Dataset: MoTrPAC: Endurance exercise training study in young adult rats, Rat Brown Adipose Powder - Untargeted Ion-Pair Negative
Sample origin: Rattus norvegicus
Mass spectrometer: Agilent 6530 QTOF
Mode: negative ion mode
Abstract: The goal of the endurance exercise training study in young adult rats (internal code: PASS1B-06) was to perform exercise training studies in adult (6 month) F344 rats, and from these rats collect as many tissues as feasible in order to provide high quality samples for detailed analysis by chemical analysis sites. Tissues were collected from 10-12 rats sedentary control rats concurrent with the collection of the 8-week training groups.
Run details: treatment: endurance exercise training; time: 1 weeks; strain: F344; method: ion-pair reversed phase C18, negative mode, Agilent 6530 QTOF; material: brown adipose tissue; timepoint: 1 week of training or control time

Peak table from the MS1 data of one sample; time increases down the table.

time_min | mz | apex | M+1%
7.25 | 778.043 | 2.0e3 | -
7.27 | 638.025 | 7.3e3 | 22
7.27 | 793.171 | 6.8e3 | -
7.27 | 673.093 | 5.0e3 | 48
7.27 | 820.091 | 3.5e3 | -
7.27 | 1064.625 | 3.5e3 | 83
7.27 | 802.029 | 3.4e3 | 57
7.27 | 578.026 | 3.3e3 | -
7.27 | 772.099 | 3.0e3 | -
7.27 | 962.596 | 3.0e3 | -
7.27 | 804.044 | 2.7e3 | -
7.27 | 766.086 | 2.4e3 | -
7.27 | 730.086 | 2.3e3 | -
7.27 | 826.107 | 2.3e3 | -
7.27 | 842.073 | 2.1e3 | -
7.27 | 620.052 | 2.1e3 | -
7.27 | 270.934 | 2.1e3 | -
7.27 | 718.022 | 2.0e3 | -
7.27 | 965.606 | 2.0e3 | 70
7.29 | 726.042 | 4.0e3 | -
7.29 | 358.944 | 2.8e3 | -
7.29 | 783.063 | 2.8e3 | -
7.30 | 603.048 | 3.4e3 | -
7.32 | 692.112 | 2.9e3 | 32
7.34 | 985.152 | 9.8e3 | 46
7.34 | 955.972 | 9.7e3 | -
7.34 | 1062.021 | 4.3e3 | -
7.34 | 965.996 | 3.8e3 | -
7.34 | 957.971 | 2.9e3 | -
7.34 | 301.980 | 2.6e3 | -
7.35 | 1007.135 | 5.6e3 | 43
7.35 | 385.039 | 2.5e3 | -
7.37 | 219.978 | 5.8e3 | -
7.37 | 143.992 | 5.2e3 | -
7.37 | 237.951 | 3.4e3 | -
7.37 | 645.096 | 2.8e3 | -
7.37 | 383.984 | 2.3e3 | -
7.37 | 222.953 | 2.3e3 | -
7.37 | 343.969 | 2.2e3 | -
7.37 | 376.209 | 2.1e3 | -
7.39 | 407.022 | 4.2e3 | -
7.39 | 404.048 | 4.1e3 | -
7.39 | 425.973 | 2.6e3 | -
7.39 | 344.026 | 2.4e3 | -
7.39 | 421.970 | 2.1e3 | -
7.40 | 346.297 | 3.3e3 | 25
7.40 | 465.986 | 2.2e3 | -
7.40 | 432.042 | 2.0e3 | -
7.40 | 343.997 | 2.0e3 | -
7.42 | 505.001 | 6.6e3 | -
7.42 | 426.027 | 3.9e3 | -
7.42 | 440.967 | 3.7e3 | -
7.42 | 580.988 | 3.1e3 | -
7.42 | 456.997 | 3.0e3 | -
7.42 | 545.013 | 2.2e3 | -
7.44 | 480.986 | 6.5e3 | -
7.44 | 392.966 | 3.6e3 | -
7.44 | 99.926 | 3.4e3 | -
7.44 | 587.002 | 3.3e3 | -
7.44 | 516.957 | 3.3e3 | -
7.44 | 282.960 | 2.8e3 | -
7.44 | 507.977 | 2.3e3 | -
7.44 | 520.984 | 2.1e3 | -
7.44 | 334.979 | 2.1e3 | -
7.44 | 346.056 | 2.0e3 | -
7.45 | 171.987 | 7.7e3 | -
7.45 | 450.994 | 4.0e3 | -
7.45 | 532.994 | 3.4e3 | -
7.45 | 358.948 | 3.3e3 | -
7.45 | 400.981 | 3.1e3 | -
7.45 | 539.001 | 2.2e3 | -
7.45 | 526.981 | 2.1e3 | -
7.47 | 415.020 | 4.2e3 | -
7.47 | 491.006 | 3.3e3 | -
7.47 | 368.985 | 2.5e3 | -
7.47 | 366.957 | 2.5e3 | -
7.47 | 526.984 | 2.3e3 | -
7.47 | 518.952 | 2.1e3 | -
7.49 | 409.003 | 5.9e3 | 19
7.49 | 466.991 | 2.7e3 | -
7.49 | 508.980 | 2.7e3 | -
7.49 | 173.014 | 2.5e3 | -
7.49 | 384.986 | 2.3e3 | -
7.49 | 402.987 | 2.0e3 | -
7.50 | 524.979 | 3.3e3 | -
7.50 | 342.997 | 3.0e3 | -
7.52 | 103.004 | 7.3e3 | -
7.52 | 187.982 | 4.7e3 | -
7.52 | 437.000 | 4.0e3 | -
7.52 | 113.023 | 4.0e3 | -
7.52 | 442.975 | 3.9e3 | -
7.52 | 1024.005 | 3.8e3 | 31
7.52 | 448.999 | 3.5e3 | -
7.52 | 272.996 | 2.8e3 | -
7.52 | 552.972 | 2.4e3 | -
7.52 | 260.993 | 2.2e3 | -
7.54 | 355.002 | 8.2e3 | -
7.54 | 465.000 | 7.1e3 | -
7.54 | 213.002 | 5.1e3 | -
7.54 | 189.008 | 4.0e3 | -
7.54 | 370.991 | 3.6e3 | -
7.54 | 323.001 | 3.0e3 | -
7.54 | 185.006 | 2.7e3 | -
7.54 | 568.972 | 2.6e3 | -
7.54 | 600.968 | 2.4e3 | -
7.54 | 184.977 | 2.3e3 | -
7.54 | 108.992 | 2.2e3 | -
7.54 | 432.996 | 2.1e3 | -
7.54 | 460.108 | 2.0e3 | -
7.55 | 197.007 | 7.5e3 | -
7.55 | 169.012 | 6.3e3 | -
7.55 | 244.998 | 5.5e3 | -
7.55 | 327.001 | 5.1e3 | -
7.55 | 415.009 | 3.7e3 | -
7.55 | 413.082 | 2.9e3 | -
7.55 | 452.989 | 2.8e3 | -
7.55 | 344.977 | 2.7e3 | -
7.55 | 1008.012 | 2.6e3 | -
7.57 | 320.092 | 4.2e3 | -
7.57 | 313.990 | 3.1e3 | -
7.57 | 502.974 | 2.1e3 | -
7.59 | 311.016 | 5.9e3 | -
7.59 | 490.994 | 3.6e3 | -
7.59 | 236.949 | 2.7e3 | -
7.59 | 432.113 | 2.5e3 | -
7.60 | 78.960 | 3.6e3 | -
7.62 | 497.004 | 3.0e3 | -
7.62 | 545.013 | 2.4e3 | -
7.62 | 221.031 | 2.2e3 | -
7.62 | 258.992 | 2.1e3 | -
7.64 | 374.994 | 6.9e3 | -
7.64 | 292.990 | 3.7e3 | -
7.64 | 425.974 | 3.4e3 | -
7.64 | 199.023 | 3.0e3 | -
7.64 | 201.998 | 2.4e3 | -
7.64 | 310.203 | 2.4e3 | -
7.64 | 446.966 | 2.1e3 | -
7.64 | 345.011 | 2.0e3 | -
7.65 | 498.985 | 6.4e3 | -
7.65 | 358.949 | 4.4e3 | -
7.65 | 598.959 | 3.2e3 | -
7.65 | 562.986 | 2.5e3 | -
7.65 | 188.018 | 2.4e3 | -
7.65 | 286.972 | 2.3e3 | -
7.65 | 363.009 | 2.2e3 | -
7.65 | 299.160 | 2.2e3 | -
7.65 | 424.002 | 2.1e3 | -
7.65 | 368.154 | 2.1e3 | -
7.67 | 132.924 | 9.6e3 | -
7.67 | 463.012 | 9.2e3 | -
7.67 | 316.979 | 5.5e3 | -
7.67 | 259.023 | 5.3e3 | -
7.67 | 115.921 | 4.5e3 | -
7.67 | 100.934 | 4.3e3 | -
7.67 | 347.011 | 4.1e3 | -
7.67 | 223.021 | 3.7e3 | -
7.67 | 434.952 | 3.2e3 | -
7.67 | 478.977 | 2.3e3 | -
7.67 | 261.030 | 2.1e3 | -
7.67 | 460.190 | 2.1e3 | -
7.67 | 483.964 | 2.1e3 | -
7.69 | 398.983 | 8.0e3 | 21
7.69 | 480.986 | 7.0e3 | 20
7.69 | 587.004 | 4.2e3 | -
7.69 | 454.174 | 3.9e3 | -
7.69 | 522.967 | 3.7e3 | -
7.69 | 282.958 | 3.4e3 | -
7.69 | 511.018 | 3.2e3 | -
7.69 | 540.970 | 2.8e3 | -
7.69 | 463.074 | 2.5e3 | -
7.69 | 334.980 | 2.4e3 | -
7.70 | 143.992 | 7.3e3 | -
7.70 | 440.964 | 4.8e3 | -
7.70 | 456.996 | 4.5e3 | 27
7.70 | 482.992 | 4.0e3 | -
7.70 | 306.047 | 3.7e3 | -
7.70 | 516.955 | 3.7e3 | 29
7.70 | 556.970 | 3.3e3 | -
7.70 | 704.118 | 3.2e3 | -
7.70 | 378.188 | 3.1e3 | -
7.70 | 343.032 | 2.9e3 | -
7.70 | 498.055 | 2.5e3 | -
7.70 | 546.986 | 2.5e3 | -
7.70 | 478.021 | 2.4e3 | -
7.70 | 364.964 | 2.1e3 | -
7.70 | 484.983 | 2.1e3 | -
7.70 | 442.970 | 2.0e3 | -
7.72 | 305.026 | 9.8e3 | -
7.72 | 400.081 | 8.3e3 | 21
7.72 | 387.026 | 8.0e3 | -
7.72 | 407.019 | 7.8e3 | 17
7.72 | 236.972 | 6.2e3 | -
7.72 | 296.185 | 6.1e3 | 21
7.72 | 489.022 | 4.7e3 | 22
7.72 | 409.994 | 4.3e3 | -
7.72 | 474.969 | 3.9e3 | -
7.72 | 580.988 | 3.8e3 | -
7.72 | 176.989 | 3.8e3 | -
7.72 | 511.227 | 3.7e3 | -
7.72 | 482.083 | 3.3e3 | 36
